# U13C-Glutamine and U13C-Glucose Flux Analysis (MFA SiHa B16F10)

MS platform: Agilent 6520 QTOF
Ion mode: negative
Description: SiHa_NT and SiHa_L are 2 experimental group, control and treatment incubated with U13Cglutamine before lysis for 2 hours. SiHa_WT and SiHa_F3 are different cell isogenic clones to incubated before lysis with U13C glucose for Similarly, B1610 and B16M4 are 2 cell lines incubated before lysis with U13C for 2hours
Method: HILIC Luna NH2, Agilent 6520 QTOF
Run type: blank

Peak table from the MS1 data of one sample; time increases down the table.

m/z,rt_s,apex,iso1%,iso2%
407.156,473,7.8e2,-,-
337.898,474,1.0e3,-,-
166.018,474,9.3e2,-,-
327.025,474,7.7e2,-,-
361.185,475,8.1e2,-,-
256.235,475,7.4e2,-,-
599.227,476,1.3e3,-,-
291.100,477,1.0e3,-,-
235.180,478,1.4e3,-,-
318.148,479,9.0e2,-,-
290.061,479,8.1e2,-,-
261.060,480,1.2e3,-,-
138.942,482,8.2e2,-,-
192.902,482,7.6e2,-,-
332.269,483,1.0e3,-,-
254.905,484,1.2e3,-,-
272.102,484,1.2e3,-,-
215.034,484,8.1e2,-,-
241.218,484,7.8e2,-,-
326.035,485,1.2e3,-,-
304.053,485,8.7e2,-,-
115.077,485,8.4e2,-,-
1041.041,486,1.6e3,26,-
880.021,486,1.5e3,-,-
435.084,486,9.6e2,-,-
335.902,487,7.5e2,-,-
329.090,488,9.5e2,-,-
291.098,488,8.8e2,-,-
120.035,489,1.2e3,-,-
134.973,489,1.2e3,-,-
352.856,489,8.5e2,-,-
215.149,489,7.7e2,-,-
138.018,490,8.0e2,-,-
176.980,491,1.7e3,-,-
407.160,491,8.2e2,-,-
234.923,491,7.7e2,-,-
212.075,492,9.4e2,-,-
356.993,492,9.1e2,-,-
263.006,493,1.3e3,-,-
326.030,493,1.3e3,27,-
233.923,495,1.0e3,-,-
202.052,495,9.1e2,-,-
285.046,496,1.5e3,-,-
192.070,496,1.3e3,-,-
132.936,496,8.3e2,-,-
254.905,497,8.3e2,-,-
261.124,497,7.9e2,-,-
277.121,497,7.5e2,-,-
290.066,498,9.2e2,-,-
353.140,498,8.6e2,-,-
266.147,498,7.9e2,-,-
177.042,499,1.8e3,-,-
256.155,499,1.2e3,-,-
332.270,499,9.7e2,-,-
286.100,500,8.6e2,-,-
327.027,500,8.4e2,-,-
270.882,500,8.1e2,-,-
227.201,501,1.3e3,-,-
156.947,502,1.4e3,-,-
225.080,502,8.3e2,-,-
119.977,503,8.4e2,-,-
256.233,503,8.1e2,-,-
270.878,504,7.5e2,-,-
409.240,505,7.5e2,-,-
325.028,507,1.6e3,-,-
291.100,507,1.2e3,-,-
407.157,507,9.8e2,-,-
288.068,507,9.3e2,-,-
393.287,507,7.4e2,-,-
93.035,509,1.0e3,-,-
146.028,510,1.4e3,-,-
270.884,511,7.9e2,-,-
248.045,511,7.4e2,-,-
138.018,512,7.5e2,-,-
326.030,513,1.5e3,-,-
221.053,513,9.1e2,-,-
138.941,513,7.4e2,-,-
211.076,514,1.7e3,-,-
258.169,514,8.7e2,-,-
442.135,515,1.4e3,-,-
334.142,515,8.7e2,-,-
254.958,516,7.6e2,-,-
354.856,516,7.4e2,-,-
345.089,517,1.0e3,-,-
212.078,517,9.8e2,-,-
235.180,519,1.5e3,-,-
339.032,519,8.6e2,-,-
392.294,521,1.5e3,-,-
232.999,521,8.8e2,-,-
367.243,522,1.4e3,-,-
284.267,522,9.0e2,-,-
967.998,522,8.7e2,-,-
304.062,522,8.4e2,-,-
345.095,523,1.2e3,-,-
286.102,523,8.5e2,-,-
152.936,523,8.4e2,-,-
330.918,525,8.4e2,-,-
277.121,525,7.5e2,-,-
291.095,526,1.0e3,-,-
312.906,526,8.5e2,-,-
261.057,527,1.2e3,-,-
263.005,527,8.2e2,-,-
253.017,528,1.1e3,-,-
327.029,528,9.7e2,-,-
274.053,529,1.4e3,-,-
274.165,529,9.2e2,-,-
254.960,529,7.6e2,-,-
635.209,530,1.2e3,-,-
272.108,531,9.5e2,-,-
234.924,531,8.0e2,-,-
157.127,532,1.6e3,-,-
258.921,533,1.7e3,-,-
261.061,533,1.5e3,-,-
329.095,533,1.2e3,-,-
290.065,533,7.6e2,-,-
155.951,534,1.4e3,-,-
327.034,534,1.2e3,-,-
156.953,535,1.6e3,-,-
345.103,535,1.4e3,-,-
274.060,535,1.2e3,-,-
339.040,535,7.5e2,-,-
132.941,535,7.5e2,-,-
227.210,536,1.2e3,-,-
389.314,536,1.1e3,-,-
211.083,537,1.8e3,-,-
146.036,537,1.6e3,-,-
406.168,537,1.2e3,-,-
292.895,537,1.1e3,-,-
248.053,537,9.7e2,-,-
174.065,538,1.4e3,-,-
288.072,538,9.4e2,-,-
134.980,538,8.3e2,-,-
332.275,538,7.6e2,-,-
212.084,538,7.4e2,-,-
192.076,539,1.3e3,-,-
98.958,540,1.1e3,-,-
334.149,540,8.6e2,-,-
465.169,541,1.8e3,-,-
285.052,541,1.2e3,-,-
171.142,541,8.1e2,-,-
345.092,542,1.1e3,-,-
367.242,543,1.2e3,-,-
263.008,544,9.7e2,-,-
156.949,545,1.5e3,-,-
329.094,545,9.3e2,-,-
389.117,545,7.5e2,-,-
138.940,546,8.0e2,-,-
406.163,547,1.2e3,-,-
286.102,548,9.7e2,-,-
274.051,549,1.5e3,-,-
465.162,549,1.4e3,-,-
997.014,549,1.3e3,-,-
291.100,550,9.3e2,-,-
215.034,550,7.7e2,-,-
211.076,551,1.6e3,-,-
261.057,551,1.2e3,-,-
235.180,551,1.2e3,-,-
254.908,551,8.0e2,-,-
272.102,552,1.1e3,-,-
329.090,552,8.6e2,-,-
146.028,553,1.5e3,-,-
442.136,553,1.4e3,-,-
233.922,554,1.3e3,-,-
1041.042,554,1.2e3,-,-
285.046,555,1.3e3,-,-
198.957,555,8.4e2,-,-
212.076,555,8.3e2,-,-
304.060,556,1.0e3,-,-
361.185,556,8.7e2,-,-
192.070,558,1.2e3,-,-
367.245,558,1.1e3,-,-
318.148,558,1.0e3,-,-
209.067,559,9.6e2,-,-
406.157,560,1.3e3,-,-
93.034,560,9.3e2,-,-
137.937,560,7.9e2,-,-
336.898,561,1.7e3,-,-
263.005,561,1.3e3,-,-
389.310,561,1.1e3,-,-
253.016,562,1.2e3,-,-
291.098,562,1.1e3,-,-
254.904,562,9.2e2,-,-
266.149,562,7.9e2,-,-
958.971,562,7.6e2,-,-
257.046,562,7.5e2,-,-
261.122,563,8.2e2,-,-
354.851,563,8.0e2,-,-
406.160,564,1.3e3,-,-
186.973,564,1.2e3,-,-
211.076,566,1.6e3,-,-
248.044,566,1.1e3,-,-
332.269,566,8.8e2,-,-
227.201,567,1.3e3,-,-
353.142,567,1.0e3,-,-
334.143,567,1.0e3,-,-
220.064,568,8.5e2,-,-
306.071,568,7.4e2,-,-
392.290,569,1.7e3,-,-
389.305,569,1.2e3,-,-
192.901,569,8.5e2,-,-
290.059,569,7.4e2,-,-
209.069,570,9.5e2,-,-
339.034,570,8.3e2,-,-
121.031,572,7.6e2,-,-
329.099,572,7.5e2,-,-
443.131,573,1.6e3,40,-
345.091,573,1.3e3,-,-
248.046,573,7.9e2,-,-
292.893,575,1.3e3,-,-
171.138,575,1.2e3,-,-
138.940,575,9.7e2,-,-
289.059,576,1.7e3,-,-
254.959,576,1.3e3,-,-
261.058,576,1.2e3,-,-
345.095,577,1.5e3,-,-
284.266,577,8.8e2,-,-
202.052,577,8.2e2,-,-
347.093,577,7.5e2,-,-
266.152,578,8.1e2,-,-
192.902,578,7.8e2,-,-
143.107,579,1.2e3,-,-
263.008,581,1.3e3,-,-
389.307,581,1.1e3,-,-
406.156,581,1.1e3,-,-
334.144,581,1.0e3,-,-
233.048,582,1.7e3,-,-
519.109,582,7.7e2,-,-
318.148,583,1.0e3,-,-
367.243,586,1.0e3,-,-
290.061,587,7.9e2,-,-
235.181,588,1.4e3,-,-
138.018,588,7.4e2,-,-
248.043,589,9.0e2,-,-
304.061,590,1.0e3,-,-
209.066,590,9.3e2,-,-
329.091,591,8.7e2,-,-
388.816,591,7.7e2,-,-
212.076,592,8.4e2,-,-
263.010,597,1.1e3,-,-
248.042,597,1.1e3,-,-
599.230,598,8.6e2,40,-
277.118,598,8.5e2,-,-
119.976,598,7.4e2,-,-
347.094,599,8.2e2,-,-
289.060,602,1.5e3,-,-
326.033,604,9.4e2,-,-
237.090,604,8.5e2,-,-
272.098,604,7.7e2,-,-
220.066,604,7.5e2,-,-
465.169,607,1.3e3,-,-
174.057,607,1.2e3,-,-
233.924,608,1.2e3,-,-
186.974,608,9.7e2,-,-
128.035,610,1.5e3,-,-
248.046,610,9.5e2,-,-
211.076,611,1.3e3,-,-
318.149,611,1.0e3,-,-
261.124,611,8.2e2,-,-
177.038,612,1.6e3,-,-
406.159,612,1.5e3,-,-
261.058,612,1.1e3,-,-
132.936,612,1.0e3,-,-
176.928,613,9.6e2,-,-
392.290,614,1.3e3,-,-
306.068,614,8.4e2,-,-
254.907,615,1.0e3,-,-
277.117,615,9.8e2,-,-
329.091,616,1.1e3,-,-
176.932,617,9.0e2,-,-
286.102,617,8.2e2,-,-
272.103,618,7.8e2,-,-
289.062,619,1.5e3,-,-
326.032,619,1.1e3,-,-
254.955,620,9.5e2,-,-
209.069,621,9.0e2,-,-
353.134,621,7.8e2,-,-
361.184,621,7.6e2,-,-
318.146,622,8.4e2,-,-
519.111,622,7.4e2,-,-
211.074,623,1.3e3,-,-
234.922,623,1.1e3,-,-
332.093,623,8.2e2,-,-
276.053,623,7.5e2,-,-
285.045,624,1.1e3,-,-
277.121,625,9.2e2,-,-
306.067,625,7.7e2,-,-
327.025,626,1.1e3,-,-
352.856,626,8.0e2,-,-
261.059,628,8.5e2,-,-
227.199,629,9.5e2,-,-
270.881,629,7.7e2,-,-
880.020,630,1.5e3,-,-
334.143,630,9.5e2,-,-
257.044,631,1.1e3,-,-
1176.236,631,1.0e3,-,-
691.975,631,9.1e2,-,-
290.064,631,8.6e2,-,-
367.241,631,8.4e2,-,-
261.123,631,7.7e2,-,-
465.167,632,1.2e3,-,-
254.907,633,8.4e2,-,-
263.104,633,7.5e2,-,-
291.100,634,1.0e3,-,-
332.270,634,7.5e2,-,-
277.118,634,7.4e2,-,-
329.095,636,1.2e3,-,-
138.940,638,1.2e3,-,-
327.019,638,1.1e3,-,-
186.971,641,9.6e2,-,-
233.046,642,1.7e3,-,-
442.136,642,9.5e2,-,-
339.037,643,7.5e2,-,-
288.068,644,1.1e3,-,-
176.930,644,9.4e2,-,-
235.179,645,1.2e3,-,-
443.136,645,1.1e3,-,-
234.920,646,1.2e3,-,-
146.028,646,1.2e3,-,-
318.149,646,8.6e2,-,-
227.201,647,9.4e2,-,-
331.103,647,8.8e2,-,-
334.139,647,8.5e2,-,-
211.075,648,1.4e3,-,-
310.901,648,1.1e3,-,-
327.026,650,1.1e3,-,-
263.006,650,1.1e3,-,-
289.061,651,1.5e3,-,-
285.047,651,1.1e3,-,-
336.900,652,1.1e3,-,-
120.039,653,1.1e3,-,-
306.069,653,1.0e3,-,-
361.189,654,7.9e2,-,-
120.037,655,1.1e3,-,-
138.942,655,7.9e2,-,-
635.207,655,7.9e2,-,-
254.904,656,9.1e2,-,-
635.211,656,8.1e2,-,-
473.281,657,7.6e2,-,-
880.021,659,1.4e3,-,-
432.260,659,8.2e2,-,-
291.100,660,7.6e2,-,-
248.043,660,8.6e2,-,-
310.903,662,1.2e3,-,-
404.229,662,8.8e2,-,-
388.138,662,8.0e2,-,-
388.133,662,7.8e2,-,-
417.070,664,8.0e2,-,-
447.272,664,8.1e2,-,-
331.101,666,9.3e2,-,-
248.044,666,8.9e2,-,-
202.054,668,8.0e2,-,-
288.066,670,1.2e3,-,-
261.127,670,1.0e3,-,-
997.014,671,9.6e2,-,-
329.093,671,8.4e2,-,-
1030.012,671,7.4e2,-,-
119.976,672,7.9e2,-,-
254.906,673,8.8e2,-,-
339.033,674,1.1e3,-,-
353.143,674,9.3e2,-,-
186.974,675,9.7e2,-,-
389.120,676,1.0e3,-,-
388.134,676,7.6e2,-,-
233.046,677,1.4e3,-,-
208.070,678,1.6e3,-,-
310.900,678,1.2e3,-,-
285.046,678,1.0e3,-,-
248.045,679,9.2e2,-,-
263.003,679,7.5e2,-,-
1041.040,680,9.6e2,-,-
214.917,681,9.1e2,-,-
289.063,683,1.4e3,-,-
361.190,683,7.9e2,-,-
233.924,684,1.5e3,-,-
318.147,684,1.1e3,-,-
364.888,685,7.9e2,-,-
304.161,686,8.6e2,-,-
326.023,686,7.6e2,-,-
261.123,687,8.7e2,-,-
433.291,688,9.5e2,-,-
257.045,688,8.1e2,-,-
234.920,689,1.2e3,-,-
304.062,690,1.6e3,-,-
443.132,691,1.2e3,-,-
388.137,691,1.1e3,-,-
120.037,692,8.7e2,-,-
211.074,693,1.1e3,-,-
310.903,693,1.0e3,-,-
1041.034,693,9.7e2,-,-
347.090,693,9.5e2,-,-
414.255,693,7.7e2,-,-
263.007,693,7.5e2,-,-
198.961,694,7.6e2,-,-
599.231,694,7.5e2,-,-
146.028,696,1.5e3,-,-
234.922,696,1.2e3,-,-
285.048,696,1.0e3,-,-
290.064,696,8.5e2,-,-
983.007,697,1.2e3,-,-
318.147,697,1.2e3,-,-
